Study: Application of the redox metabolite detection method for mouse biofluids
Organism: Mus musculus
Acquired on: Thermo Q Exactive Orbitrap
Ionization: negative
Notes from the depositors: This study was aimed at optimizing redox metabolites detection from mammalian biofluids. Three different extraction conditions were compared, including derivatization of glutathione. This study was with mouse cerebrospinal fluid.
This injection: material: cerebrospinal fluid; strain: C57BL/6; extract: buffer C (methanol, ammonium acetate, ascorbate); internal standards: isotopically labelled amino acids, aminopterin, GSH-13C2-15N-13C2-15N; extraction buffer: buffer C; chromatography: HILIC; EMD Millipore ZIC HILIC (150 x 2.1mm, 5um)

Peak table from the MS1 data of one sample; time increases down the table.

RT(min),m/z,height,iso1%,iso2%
9.41,277.057,1.1e5,-,-
9.41,335.043,1.0e5,-,-
9.41,363.038,1.0e5,-,-
9.41,407.046,9.5e4,20,-
9.41,273.006,9.2e4,-,-
9.41,346.048,8.4e4,-,-
9.41,206.031,7.9e4,-,-
9.41,228.998,6.9e4,-,-
9.41,265.021,6.6e4,-,-
9.41,381.049,5.9e4,-,-
9.41,387.069,5.3e4,-,-
9.41,326.188,5.2e4,-,-
9.41,388.051,5.0e4,-,-
9.41,533.060,4.7e4,-,-
9.41,330.980,4.7e4,-,-
9.41,306.986,4.5e4,-,-
9.44,389.035,2.5e5,-,-
9.44,116.983,1.7e5,-,-
9.44,87.045,1.5e5,-,-
9.44,261.150,1.2e5,-,-
9.44,278.003,1.0e5,-,-
9.44,305.053,9.4e4,-,-
9.44,125.900,7.8e4,-,-
9.44,269.249,7.6e4,-,-
9.44,408.060,7.0e4,-,-
9.44,332.063,6.9e4,-,-
9.44,409.009,6.3e4,-,-
9.44,114.937,6.0e4,-,-
9.44,227.072,5.2e4,-,-
9.44,389.004,5.1e4,-,-
9.44,382.064,4.6e4,-,-
9.44,265.083,4.5e4,-,-
9.44,277.944,4.0e4,-,-
9.44,126.020,3.9e4,-,-
9.44,471.027,3.8e4,-,-
9.44,394.064,3.7e4,-,-
9.44,294.994,3.6e4,-,-
9.44,349.059,3.3e4,-,-
9.44,573.059,3.2e4,-,-
9.44,366.041,3.0e4,-,-
